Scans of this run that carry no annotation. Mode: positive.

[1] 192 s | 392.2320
TOP: [216.0914 300.1117]
HIGH: [240.0909 279.1359]
MID: [246.1003 230.1080 301.1150 217.0951 86.1018 241.0959 241.1448 70.0716 146.0652 136.0797 268.0860]
LOW: [258.1003 218.1046 110.0760]

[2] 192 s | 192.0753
TOP: [146.0644]
HIGH: [128.0540]
MID: [132.0489 147.0677 118.0696]
LOW: [129.0538 104.0542 91.0594]

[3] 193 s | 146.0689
TOP: [128.0540]
HIGH: [129.0512]
MID: [91.0593 117.0619 105.0499 118.0695 130.0457]
LOW: [103.0592 95.0531 101.0421 75.0279 77.0452 132.0488 119.0542]

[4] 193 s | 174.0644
TOP: [128.0541 146.0642]
HIGH: [132.0487]
MID: [129.0548 118.0692 104.0577 91.0598 147.0669 117.0613]
LOW: [105.0508 133.0517 103.0579]

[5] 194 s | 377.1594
TOP: [243.0914]
MID: [172.0911 244.0942 216.0804 200.0846]
LOW: [359.1371 198.0709]

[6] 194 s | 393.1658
TOP: [216.0917 300.1127 240.0905]
HIGH: [279.1373]
MID: [70.0710 136.0807 301.1140 246.1016 217.0955 110.0759 86.1016 166.0649 241.0962 230.1088 120.0863 204.0914 258.1015 159.0974]

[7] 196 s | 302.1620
TOP: [159.0961]
HIGH: [132.0854]
MID: [170.0644 130.0692 160.0992 144.0854 116.0757 142.0697 114.0598]
LOW: [285.1273 125.0756 133.0881 115.0595 117.0624 172.0797 70.0716 196.1731 171.0753]

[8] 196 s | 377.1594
TOP: [243.0907]
MID: [172.0908 244.0953 216.0788 121.1039 200.0863]
LOW: [120.0861 136.0774 222.0853 137.0659 84.0849 187.1481 359.1403 117.0602 173.0933 70.0728 198.0699 126.0272]

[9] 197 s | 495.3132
TOP: [466.2722]
HIGH: [478.2721 452.2574 467.2753 421.2147 155.1221 225.0945]
MID: [112.1171 350.1767 129.1434 479.2770 100.0809 453.2602 422.2192 253.0884 229.2061 271.0999 213.0935]

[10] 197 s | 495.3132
TOP: [466.2717]
HIGH: [478.2720 421.2142 155.1224 467.2751 452.2565 225.0942 112.1168]
MID: [350.1770 129.1434 479.2737 100.0807 253.0894 453.2598 422.2181 229.2059 271.1002 213.0947]

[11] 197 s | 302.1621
TOP: [159.0961]
HIGH: [132.0851]
MID: [170.0645 130.0698 160.0991 114.0597 144.0852 142.0694 116.0756]
LOW: [125.0753 285.1266 70.0715 172.0804 171.0770 133.0890 117.0614]

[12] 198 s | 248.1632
TOP: [225.0945 155.1223]
HIGH: [112.1172]
MID: [210.0703 226.0977 107.0542 113.0757 84.0860 131.0532 120.0613 91.0594 182.0762 104.0671 119.0544 207.0841 179.0891 129.1434 197.1000]

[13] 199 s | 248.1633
TOP: [225.0948 155.1223]
HIGH: [112.1169]
MID: [226.0974 113.0758 210.0714 84.0864 107.0540 131.0537 120.0614 91.0598 182.0767 207.0852 119.0536 104.0658 179.0892 103.0595 129.1435]

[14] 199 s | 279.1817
TOP: [86.1016 120.0851]
HIGH: [191.0747]
MID: [163.0791 167.1115 166.0918 132.0834 170.0646 130.0706 87.1033 103.0603 69.0765 91.0594 159.0968]
LOW: [137.0634 161.1038 135.0839 262.1449]

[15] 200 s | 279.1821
TOP: [86.1015 191.0745 120.0852]
HIGH: [107.0537]
MID: [131.1340 163.0801 110.0767 146.0616 225.0969 159.0970 84.0872 131.0516 167.0848 147.0484 157.1037 70.0726 130.0683 98.0644]

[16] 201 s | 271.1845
TOP: [107.0542 155.1228 150.0717]
HIGH: [191.0745 112.1165 165.0953 135.0487]
MID: [163.0793 84.0861 206.1206 113.0753 129.1434 108.0568 151.0770 148.0563 229.2042 133.0677 121.0695]

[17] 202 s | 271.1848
TOP: [107.0538 150.0717]
HIGH: [155.1227 191.0742 112.1172 163.0793 84.0866]
MID: [135.0491 165.0954 206.1213 113.0765 108.0578 121.0696 129.1423 148.0554 151.0780 229.2059]
LOW: [105.0733]

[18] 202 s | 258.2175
TOP: [240.1992]
HIGH: [222.1893]
MID: [241.2025]
LOW: [95.0912 81.0750 223.1936 130.0680 120.0825 121.1049]

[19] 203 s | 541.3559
TOP: [191.0745]
HIGH: [136.0803 377.2572 464.2533]
MID: [248.1322 241.0420 362.2466 129.1427 206.1217 192.0778 442.2743 229.1187 378.2588 251.1065 167.0750 223.0319 86.1015 112.1175]

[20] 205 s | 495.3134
TOP: [493.2841 265.0891 466.2716 155.1217]
HIGH: [467.2750 478.2725 112.1164 229.2065 129.1432 225.0931 421.2133 251.0734 350.1779]
MID: [452.2557 253.0884 100.0805 266.0934 422.2179]

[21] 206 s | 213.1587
TOP: [135.1213]
HIGH: [93.0747 107.0895 79.0601 133.1050]
MID: [91.0593 136.1239 105.0478 149.1359 105.0738 81.0748 97.0694 83.0554 95.0539]
LOW: [177.1310 84.9650 195.0968 125.0626]

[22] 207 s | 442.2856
TOP: [206.1214]
MID: [205.1374 277.1948 207.1246 276.2102 294.2208 107.0540 425.2459 220.1367]
LOW: [72.0868 149.0639 223.1479 278.1982 426.2492 295.2242]

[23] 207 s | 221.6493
TOP: [107.0541]
HIGH: [206.1211]
MID: [162.0594 108.0573]
LOW: [121.0693 105.0493 149.0636 72.0861 207.1238 100.0806 95.0551 144.0487]

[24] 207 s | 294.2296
TOP: [206.1212 181.1020]
HIGH: [107.0543 163.0907]
MID: [277.1943 207.1237 134.1012 149.0632]
LOW: [72.0861 100.0806 182.1023 120.0847 110.0750 84.0868 223.0309 91.0575 86.1022 276.1673]

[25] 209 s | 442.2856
TOP: [206.1214]
MID: [205.1372 277.1949 207.1243 107.0538 276.2102 294.2207 425.2462 220.1367 72.0867]
LOW: [149.0640 223.1477 278.1976 426.2491 112.1169]

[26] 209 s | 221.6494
TOP: [162.0591 107.0540]
MID: [144.0485 206.1210 134.0644 163.0625 116.0543 148.0435 108.0567]
LOW: [72.0862 121.0693 105.0483 145.0519 149.0629]

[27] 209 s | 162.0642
TOP: [116.0545 89.0442]
HIGH: [144.0491]
MID: [134.0641 120.0481 92.0547 117.0573 94.0709]
LOW: [107.0526 145.0534 154.0438 90.0474 117.0374 116.0266]

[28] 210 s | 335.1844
TOP: [207.0688 175.0428 70.0716 112.0911]
HIGH: [147.0481 162.0598 120.0858 178.1270 160.1160 119.0532]
MID: [86.1004 176.0485 173.1331 179.0720 159.0978 130.0915 157.0460 147.1214]

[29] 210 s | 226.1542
TOP: [109.1058]
HIGH: [167.0747]
MID: [81.0757 123.1219 107.0913 67.0608 79.0599 110.0730 164.0615 69.0772 105.0747 130.0677 110.1096 133.1059 124.0816]
LOW: [93.0743 152.0740 95.0912]

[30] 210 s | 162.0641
TOP: [116.0545]
HIGH: [144.0484 89.0444]
MID: [117.0626 134.0649 143.0791 120.0482 130.0690 118.0709]
LOW: [90.0477 94.0687 106.0724 142.0645]

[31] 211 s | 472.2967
TOP: [236.1315 206.1213]
HIGH: [455.2564 137.0639]
MID: [235.1477 277.1945 307.2056 237.1349 306.2207 205.1371 294.2206 207.1244 324.2308 276.2101 72.0868 220.1364 250.1464 456.2592]

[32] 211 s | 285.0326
TOP: [108.0492 156.0158 92.0550]
MID: [130.0209 110.0642]
LOW: [157.0191 109.0516 120.0599 93.0589 132.0193 158.0145]

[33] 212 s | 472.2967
TOP: [236.1318 206.1214]
HIGH: [137.0640]
MID: [235.1475 455.2574 277.1947 237.1347 307.2057 306.2206 205.1375 207.1245 294.2207 276.2104 324.2309 72.0869 107.0540 220.1366 250.1468]

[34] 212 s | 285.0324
TOP: [108.0494 156.0157 92.0546]
MID: [130.0221 110.0654 157.0185 109.0520]
LOW: [120.0605 152.0214 93.0576 132.0190 158.0116 80.0553 65.0451]

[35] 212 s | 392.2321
TOP: [199.1479 98.1017]
HIGH: [171.1533 319.1747 86.1020]
MID: [120.0858 155.1226 200.1506 166.0887 181.1379 123.1219 142.1274 86.0646 88.0814 110.0771]
LOW: [320.1801 227.1421 157.0912]

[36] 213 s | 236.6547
TOP: [137.0644 107.0537]
MID: [122.0412 206.1202 138.0673]
LOW: [105.0507 72.0886 100.0813 91.0612 179.0711 108.0565 84.0844 94.0463 79.0600]

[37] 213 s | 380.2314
TOP: [187.1482]
HIGH: [86.1018]
MID: [142.1272 188.1516 290.2087 166.0901 120.0860 289.2030 101.0748]
LOW: [275.1974 378.2212 136.0800 143.1255 267.1395 110.0749 274.1911 169.1374 215.1441]

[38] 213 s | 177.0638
TOP: [89.0438 117.0383]
HIGH: [134.0408 149.0630 145.0320]
MID: [106.0451 78.0521 91.0579 105.0407 103.0590 90.0477]
LOW: [162.0343]

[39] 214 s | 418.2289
TOP: [159.0960 170.0648]
HIGH: [130.0694 132.0851 86.1023 160.0996]
MID: [136.0799 221.0970 120.0853 84.0864 177.0650 156.0820 177.1060 130.0895 110.0759 162.0611 257.0951 187.1531]

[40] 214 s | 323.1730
TOP: [164.0749]
HIGH: [136.0797 124.0796]
MID: [182.0849 165.0777 177.0589 96.0854]
LOW: [110.0783 105.0743 137.0809 145.1068 183.0894 159.0943 133.1034 120.0852 147.1179 152.0744 148.0803]

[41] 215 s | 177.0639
TOP: [89.0434 117.0378 134.0400]
HIGH: [145.0325 149.0640]
MID: [106.0458 78.0518 105.0384 135.0436 104.0547]
LOW: [103.0599 146.0383]

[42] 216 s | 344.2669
TOP: [239.1312 95.0903 85.0337]
HIGH: [86.1017 137.1005 165.0955 185.1681 109.1066]
MID: [144.1064 119.0902 285.1354 147.0846 72.0865 267.1261 155.1122 70.0717 245.1895 240.1348]

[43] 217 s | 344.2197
TOP: [239.1313 95.0905 85.0338]
HIGH: [165.0954 137.1000 144.1060 86.1023 109.1059 285.1351]
MID: [185.1697 267.1261 147.0851 119.0910 72.0869 155.1110 240.1344 185.0850 96.0939]

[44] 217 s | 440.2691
TOP: [206.1210 147.0485]
HIGH: [204.1057 294.2193 277.1938]
MID: [323.0926 425.2449 201.0581 148.0512 203.1231 207.1241 220.1381 205.1388 107.0544 357.1834 274.1956 276.2098 223.1479]

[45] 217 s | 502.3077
TOP: [236.1311]
HIGH: [307.2032 137.0634]
MID: [237.1344 485.2669 206.1203 306.2224 235.1480 250.1462 324.2302 253.1601 245.1539 266.1422 179.0741 116.0759 162.0605 130.0917 308.2092]

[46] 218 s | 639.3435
TOP: [263.1424 313.1788 295.1680]
HIGH: [331.1889 323.1628 116.0753 341.1737 279.1370 265.1579 293.1528 218.1057 470.2312 236.1167 120.0853 440.2199 359.1845]
MID: [264.1454 251.1425]

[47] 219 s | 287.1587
TOP: [215.1289]
HIGH: [156.0171 108.0504]
MID: [92.0547 107.0537 137.0683 216.1315 285.1630 131.0913 105.0727 119.0895 175.1180 159.1220 163.0794 93.0745 156.0801 170.1014]
LOW: [107.0914]

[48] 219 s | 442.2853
TOP: [206.1219]
HIGH: [147.0485 204.1061 323.0941 148.0519 277.1943]
MID: [294.2196 201.0575 205.1372 107.0542 425.2457 177.0575 207.1246 324.0985 440.2560 205.1099 276.2077 120.0861]

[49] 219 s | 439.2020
TOP: [147.0483 204.1057]
HIGH: [292.2050 206.1215]
MID: [275.1779 323.0946 201.0588 205.1085 293.2089 148.0524 119.0534 256.0625 221.1311 277.1935 203.1208 205.1372 294.2214]
LOW: [422.1656]

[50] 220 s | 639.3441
TOP: [263.1425 295.1684 313.1792]
HIGH: [331.1894 323.1631 265.1575 116.0752 293.1529 341.1736 279.1371 218.1061 120.0857 236.1165 251.1428 440.2201 470.2308 359.1844]
MID: [264.1457]

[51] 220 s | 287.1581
TOP: [215.1293]
MID: [216.1323]
LOW: [158.0660 157.0884 156.0184 108.0510 92.0555 117.0733 285.1277 105.0748 285.1642 137.0647 131.0873]

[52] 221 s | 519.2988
TOP: [211.1479 263.1426 120.0854 116.0754]
HIGH: [239.1431 229.1579 257.1527 206.1214]
MID: [173.1317 86.1024 425.2471 212.1506 264.1449 201.1279 240.1467 183.1534 117.0788 386.2099]

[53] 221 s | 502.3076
TOP: [236.1316]
HIGH: [229.1572 137.0638 485.2654 279.1376]
MID: [120.0863 177.0580 86.1019 237.1342 250.1460 486.2702 110.0750 307.2035 500.2912 324.2330 159.0950 130.0938 290.1898]

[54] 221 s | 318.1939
TOP: [159.0962]
HIGH: [132.0853 144.0855 130.0702]
MID: [170.0645 142.0692 146.0646 157.1052 86.1018 137.0628 108.0870 173.1348 109.0690 123.0488 131.0926 133.0860 120.0838 121.1096]

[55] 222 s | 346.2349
TOP: [241.1475 85.0339]
HIGH: [139.1159]
MID: [144.1067 242.1508 157.1280 97.1059 111.1228 95.0915 120.0859 86.1011]
LOW: [344.2071 140.1201 84.0865 121.1062 239.1337 110.0757 86.0365]

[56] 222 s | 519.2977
TOP: [211.1474 116.0748 120.0856 263.1422 239.1422]
HIGH: [229.1578 257.1531]
MID: [173.1313 86.1013 212.1504 206.1215 264.1422 386.2097 240.1454 201.1299 183.1541 425.2444 231.1736]

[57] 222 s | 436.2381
TOP: [348.1274 291.0670 419.2017]
HIGH: [120.0848 147.0486 349.1301 265.0890 204.1046 290.0825 320.1318]
MID: [110.0763 323.0933 292.0681 146.0414 201.0585 363.1997 420.2013 145.0339]

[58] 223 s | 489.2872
TOP: [199.1480 145.0652]
HIGH: [227.1418 120.0850 263.1433 116.0751 171.1527]
MID: [86.1024 98.1016 200.1507 338.0818 110.0760 228.1434 229.1568 487.2248 381.0957 70.0715]
LOW: [159.0947]

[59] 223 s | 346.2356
TOP: [85.0338 241.1469]
HIGH: [139.1160 97.1061]
MID: [144.1059 157.1273 95.0900 239.1306 344.2088 109.1059 242.1503 86.0380 242.1269 288.1301 121.1041 273.0927 111.1197 287.1495]

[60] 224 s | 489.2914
TOP: [199.1477 145.0659 120.0854]
HIGH: [227.1428 116.0758 263.1414]
MID: [171.1540 98.1008 86.1010 200.1476 110.0764 136.0791 132.0858 228.1452 146.0701 172.1563 121.0873 88.0786]

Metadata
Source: Mus musculus
Instrument: impact
Sample: time: day 0 post-infection; material: feces; treatment: Trypanosoma cruzi infection (CL+Luc); infection phase: pre; extract: 50% methanol; latitude and longitude as deposited: 32.84 N, 117.26 W; health: Chagas disease (infected); method: LC-MS C18 positive ESI, maXis Impact
